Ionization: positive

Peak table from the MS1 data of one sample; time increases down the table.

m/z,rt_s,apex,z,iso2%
380.337,939,8.1e0,-,-
386.345,940,1.6e1,-,-
610.189,940,1.3e1,-,-
509.417,940,6.1e0,-,-
153.130,941,6.1e0,-,-
715.198,942,1.8e1,-,-
111.515,942,8.1e0,-,-
228.198,944,1.3e1,-,-
717.195,945,8.1e0,-,-
423.308,945,4.4e0,-,-
685.213,945,4.1e0,-,-
199.176,946,9.1e0,-,-
612.162,946,9.1e0,-,-
100.960,946,8.1e0,-,-
429.319,946,6.1e0,-,-
658.515,947,2.1e1,-,-
482.828,947,1.5e1,-,-
468.367,947,8.1e0,-,-
138.980,948,2.1e1,-,-
610.171,948,1.8e1,-,-
715.577,948,6.1e0,-,-
554.452,948,4.1e0,-,-
397.207,949,1.4e1,-,-
440.349,950,1.7e1,-,-
523.836,950,7.1e0,-,-
223.983,951,1.0e1,-,-
256.259,951,9.1e0,-,-
186.975,951,9.1e0,-,-
145.953,952,1.2e1,-,-
424.362,952,6.1e0,-,-
102.071,953,1.2e1,-,-
171.149,954,1.7e1,-,-
445.120,954,3.0e0,-,-
144.982,955,1.4e1,-,-
702.532,955,1.2e1,-,-
410.352,955,9.1e0,-,-
105.954,955,8.1e0,-,-
140.961,955,8.1e0,-,-
487.354,955,7.1e0,-,-
440.358,956,1.5e1,-,-
715.191,956,1.4e1,-,-
611.193,956,1.2e1,-,-
244.878,956,6.1e0,-,-
527.445,957,8.1e0,-,-
101.509,958,1.1e1,-,-
108.905,958,1.0e1,-,-
573.429,958,6.1e0,-,-
102.507,958,4.1e0,-,-
144.977,959,1.6e1,-,-
528.411,959,1.1e1,-,-
626.207,959,8.1e0,-,-
392.278,959,6.1e0,-,-
103.092,959,6.1e0,-,-
228.195,960,2.0e1,-,-
523.851,960,1.2e1,-,-
396.329,961,1.7e1,-,-
468.378,963,7.1e0,-,-
322.289,963,5.1e0,-,-
117.960,964,1.1e1,-,-
272.265,964,6.1e0,-,-
678.250,964,6.1e0,-,-
172.984,964,5.1e0,-,-
449.378,964,4.1e0,-,-
245.880,965,1.3e1,-,-
101.505,965,8.1e0,-,-
184.983,966,1.1e1,-,-
270.275,966,4.1e0,-,-
245.875,967,1.7e1,-,-
101.967,967,1.4e1,-,-
133.971,967,7.8e0,-,-
170.095,968,1.9e1,-,-
139.986,968,6.5e0,-,-
128.027,968,2.0e0,-,-
108.902,969,1.0e1,-,-
112.086,969,9.1e0,-,-
408.925,969,7.1e0,-,-
195.116,969,5.1e0,-,-
500.407,969,4.1e0,-,-
410.912,969,4.1e0,-,-
614.481,970,1.7e1,-,-
453.796,970,8.1e0,-,-
105.958,970,4.1e0,-,-
205.093,971,4.1e0,-,-
271.274,972,2.1e1,-,-
282.280,972,1.9e1,-,-
100.013,972,1.1e1,-,-
113.962,972,5.1e0,-,-
394.355,972,5.1e0,-,-
142.096,973,1.1e1,-,-
151.092,973,3.0e0,-,-
718.625,973,2.0e0,-,-
428.369,973,2.0e0,-,-
440.350,974,1.5e1,-,-
179.064,974,5.1e0,-,-
372.099,974,3.0e0,-,-
184.986,975,1.1e1,-,-
612.169,975,8.1e0,-,-
182.959,975,8.1e0,-,-
528.397,975,8.1e0,-,-
350.322,975,4.1e0,-,-
170.099,976,1.7e1,-,-
526.427,976,1.2e1,-,-
438.377,976,9.1e0,-,-
352.301,976,6.1e0,-,-
117.068,976,3.0e0,-,-
136.021,977,1.0e1,-,-
483.409,977,6.1e0,-,-
172.989,977,5.1e0,-,-
410.350,977,5.1e0,-,-
526.418,978,1.5e1,-,-
570.450,978,1.3e1,-,-
122.077,978,8.1e0,-,-
199.181,978,6.1e0,-,-
284.899,978,5.1e0,-,-
117.961,978,4.7e0,-,-
142.099,979,1.2e1,-,-
108.514,979,2.0e0,-,-
145.954,980,1.1e1,-,-
114.092,980,4.1e0,-,-
101.012,981,4.1e0,-,-
100.076,982,8.1e0,-,-
610.190,982,6.1e0,-,-
237.170,982,3.0e0,-,-
115.965,985,1.3e1,-,-
174.123,985,5.1e0,-,-
122.075,985,4.1e0,-,-
177.058,985,4.1e0,-,-
424.362,985,3.0e0,-,-
101.695,986,3.0e0,-,-
108.904,987,1.0e1,-,-
538.165,987,6.1e0,-,-
357.238,987,3.0e0,-,-
144.981,988,1.8e1,-,-
207.159,988,4.5e0,-,-
190.957,988,3.0e0,-,-
171.144,989,1.6e1,-,-
136.023,989,1.0e1,-,-
100.011,989,5.1e0,-,-
179.068,989,5.1e0,-,-
102.129,990,1.7e1,-,-
111.014,990,1.3e1,-,-
106.907,991,1.1e1,-,-
537.162,991,7.1e0,-,-
187.125,991,6.9e0,-,-
357.250,991,4.4e0,-,-
103.957,993,1.2e1,-,-
124.084,994,5.1e0,-,-
184.987,995,8.5e0,-,-
146.977,996,7.1e0,-,-
101.964,996,4.1e0,-,-
149.934,997,2.1e1,-,-
142.097,997,1.7e1,-,-
102.126,997,1.5e1,-,-
101.010,997,5.1e0,-,-
100.014,997,4.1e0,-,-
149.929,999,1.6e1,-,-
172.149,999,3.0e0,-,-
147.930,1001,2.0e1,-,-
279.156,1001,1.0e1,-,-
103.959,1004,1.2e1,-,-
103.953,1005,9.1e0,-,-
261.059,1005,2.0e0,-,-
228.189,1006,7.1e0,-,-
139.989,1011,5.1e0,-,-
199.173,1013,4.1e0,-,-
136.021,1014,6.1e0,-,-
170.100,1015,5.1e0,-,-
138.981,1015,4.1e0,-,-
142.098,1017,1.1e1,-,-
391.281,1018,1.0e1,-,-
184.989,1018,3.0e0,-,-
145.954,1019,3.0e0,-,-
108.907,1020,8.1e0,-,-
100.011,1023,2.0e0,-,-
130.155,1023,2.0e0,-,-
102.129,1024,1.5e1,-,-
143.957,1024,5.1e0,-,-
171.145,1024,5.1e0,-,-
112.085,1024,4.1e0,-,-
147.935,1025,1.6e1,-,-
108.076,1025,3.0e0,-,-
610.189,1027,9.1e0,-,-
103.956,1028,1.3e1,-,-
143.964,1029,5.1e0,-,-
100.011,1029,2.0e0,-,-
100.076,1030,3.0e0,-,-
236.960,1033,1.1e1,-,-
410.347,1035,2.0e0,-,-
146.980,1036,9.1e0,-,-
108.076,1036,4.1e0,-,-
339.362,1037,2.0e0,-,-
108.911,1038,7.1e0,-,-
484.368,1039,3.0e0,-,-
106.906,1041,8.1e0,-,-
111.017,1041,4.1e0,-,-
498.406,1042,3.0e0,-,-
120.056,1043,4.1e0,-,-
144.983,1047,2.0e1,-,-
438.362,1049,2.0e0,-,-
171.149,1052,5.1e0,-,-
124.090,1052,3.0e0,-,-
686.201,1054,8.1e0,-,-
103.958,1055,1.1e1,-,-
105.954,1055,7.1e0,-,-
108.904,1055,7.1e0,-,-
116.107,1055,4.1e0,-,-
182.190,1055,3.0e0,-,-
112.084,1057,2.1e1,-,-
142.093,1058,5.1e0,-,-
234.967,1061,1.3e1,-,-
445.306,1061,1.2e1,-,-
236.962,1062,1.1e1,-,-
770.828,1064,1.1e1,-,-
702.850,1064,1.0e1,-,-
1020.228,1064,7.1e0,-,-
800.158,1064,5.1e0,-,-
106.907,1065,6.1e0,-,-
110.017,1074,2.2e1,-,-
165.982,1074,1.8e1,-,-
213.886,1076,1.8e1,-,-
217.861,1076,1.4e1,-,-
127.456,1077,1.4e1,-,-
284.846,1077,1.3e1,-,-
485.695,1078,2.1e1,-,-
595.642,1078,2.0e1,-,-
633.614,1078,1.4e1,-,-
462.717,1078,1.3e1,-,-
454.782,1079,2.0e1,-,-
254.861,1079,1.7e1,-,-
375.777,1079,1.7e1,-,-
160.968,1079,1.6e1,-,-
176.971,1079,1.4e1,-,-
163.941,1079,1.4e1,-,-
784.492,1080,1.8e1,-,-
727.557,1080,1.4e1,-,-
813.456,1080,1.3e1,-,-
195.914,1080,9.9e0,-,-
288.828,1081,2.0e1,-,-
367.780,1081,1.3e1,-,-
305.896,1082,1.9e1,-,-
785.504,1082,1.7e1,-,-
673.580,1082,1.6e1,-,-
438.766,1083,2.1e1,-,-
681.571,1083,2.0e1,-,-
663.559,1083,1.9e1,-,-
589.634,1083,1.9e1,-,-
759.491,1083,1.2e1,-,-
781.492,1084,2.2e1,-,-
178.994,1084,1.7e1,-,-
448.760,1084,1.7e1,-,-
326.849,1086,1.8e1,-,-
702.556,1086,1.8e1,-,-
742.509,1086,1.2e1,-,-
517.678,1087,2.0e1,-,-
423.782,1088,1.4e1,-,-
400.740,1090,1.6e1,-,-
661.575,1090,1.5e1,-,-
284.850,1090,1.3e1,-,-
544.629,1091,2.1e1,-,-
101.504,1091,1.8e1,-,-
692.546,1091,1.0e1,-,-
814.472,1091,9.1e0,-,-
250.859,1091,9.1e0,-,-
441.755,1092,2.0e1,-,-
289.882,1093,1.6e1,-,-
550.639,1093,1.3e1,-,-
398.749,1094,1.4e1,-,-
462.722,1094,1.1e1,-,-
432.756,1094,9.2e0,-,-
659.549,1094,8.1e0,-,-
770.513,1094,7.1e0,-,-
381.839,1095,1.0e1,-,-
666.572,1095,8.1e0,-,-
281.052,1095,6.1e0,-,-
306.889,1096,1.9e1,-,-
161.969,1096,1.4e1,-,-
329.847,1097,1.6e1,-,-
270.874,1097,1.2e1,-,-
176.969,1097,1.0e1,-,-
774.476,1098,6.1e0,-,-
263.864,1099,1.8e1,-,-
236.939,1099,1.5e1,-,-
410.770,1099,1.1e1,-,-
619.615,1099,7.1e0,-,-
195.916,1102,7.1e0,-,-
195.986,1102,5.1e0,-,-
125.962,1103,1.8e1,-,-
297.865,1103,1.2e1,-,-
289.890,1103,7.1e0,-,-
419.764,1103,5.1e0,-,-
281.050,1104,9.1e0,-,-
697.564,1104,5.1e0,-,-
407.754,1106,1.6e1,-,-
652.567,1106,6.1e0,-,-
379.840,1108,1.5e1,-,-
178.990,1108,8.9e0,-,-
223.982,1108,8.1e0,-,-
223.057,1108,7.1e0,-,-
625.607,1108,5.1e0,-,-
807.475,1110,5.1e0,-,-
728.576,1110,5.1e0,-,-
382.835,1111,2.1e1,-,-
185.992,1111,1.6e1,-,-
342.819,1111,8.9e0,-,-
272.860,1111,8.9e0,-,-
296.857,1111,6.4e0,-,-
291.824,1113,1.2e1,-,-
289.810,1113,1.1e1,-,-
113.938,1113,1.1e1,-,-
128.029,1113,4.1e0,-,-
548.648,1114,1.2e1,-,-
865.426,1114,4.1e0,-,-
125.966,1116,1.8e1,-,-
448.758,1116,1.3e1,-,-
386.835,1117,1.1e1,-,-
163.937,1117,1.1e1,-,-
401.755,1117,1.0e1,-,-
126.972,1117,9.1e0,-,-
328.838,1117,7.1e0,-,-
153.959,1117,6.1e0,-,-
185.988,1118,1.2e1,-,-
447.739,1118,7.1e0,-,-
158.003,1119,4.1e0,-,-
139.961,1120,1.2e1,-,-
161.971,1121,1.2e1,-,-
402.735,1121,1.2e1,-,-
380.835,1122,1.8e1,1,-
187.961,1122,1.4e1,-,-
439.749,1122,1.0e1,-,-
440.764,1122,7.1e0,-,-
283.845,1122,6.1e0,-,-
144.993,1123,7.1e0,-,-
670.569,1123,5.1e0,-,-
125.964,1124,1.4e1,-,-
146.958,1124,1.1e1,-,-
347.803,1124,6.1e0,-,-
298.861,1125,1.6e1,-,-
113.936,1125,8.1e0,-,-
406.793,1125,6.6e0,-,-
179.064,1125,5.1e0,-,-
384.848,1126,1.6e1,-,-
102.963,1126,6.9e0,-,-
405.741,1127,1.6e1,-,-
185.989,1128,1.9e1,-,-
383.826,1128,1.2e1,-,-
144.964,1128,1.1e1,-,-
195.914,1129,1.2e1,-,-
147.950,1131,2.2e1,-,-
386.839,1131,1.1e1,-,-
493.752,1131,1.0e1,-,-
178.987,1131,7.1e0,-,-
384.828,1132,1.5e1,-,-
159.963,1132,1.4e1,-,-
462.718,1132,4.6e0,-,-
760.474,1132,3.0e0,-,-
300.861,1133,1.5e1,-,-
103.961,1133,1.4e1,-,-
223.062,1133,1.3e1,-,-
403.732,1133,1.0e1,-,-
113.965,1133,1.0e1,-,-
152.977,1133,4.1e0,-,-
138.972,1134,1.1e1,-,-
188.977,1135,8.7e0,-,-
102.968,1135,8.1e0,-,-
402.729,1135,6.1e0,-,-
423.902,1135,4.1e0,-,-
341.816,1136,1.3e1,-,-
494.744,1136,1.1e1,-,-
183.962,1136,8.1e0,-,-
109.968,1136,7.1e0,-,-
299.074,1136,7.1e0,-,-
128.029,1136,7.1e0,-,-
547.650,1136,6.1e0,-,-
460.718,1136,5.1e0,-,-
739.553,1138,4.1e0,-,-
340.813,1139,6.1e0,-,-
272.874,1139,5.1e0,-,-
130.970,1140,1.1e1,-,-
281.054,1140,1.1e1,-,-
156.966,1140,8.1e0,-,-
758.533,1140,5.1e0,-,-
159.967,1141,1.2e1,-,-
118.947,1141,1.0e1,-,-
115.964,1142,2.2e1,-,-
155.968,1142,6.1e0,-,-
431.753,1143,1.2e1,-,-
103.965,1144,1.3e1,-,-
432.733,1145,7.1e0,-,-
582.634,1145,6.1e0,-,-
408.752,1146,8.1e0,-,-
126.970,1146,7.7e0,-,-
298.081,1147,8.6e0,-,-
294.855,1147,7.9e0,-,-
472.737,1147,5.1e0,-,-
113.941,1148,1.0e1,-,-
138.972,1148,9.1e0,-,-
108.960,1148,6.2e0,-,-
326.838,1149,4.1e0,-,-
120.941,1150,4.1e0,-,-
140.951,1151,1.8e1,-,-
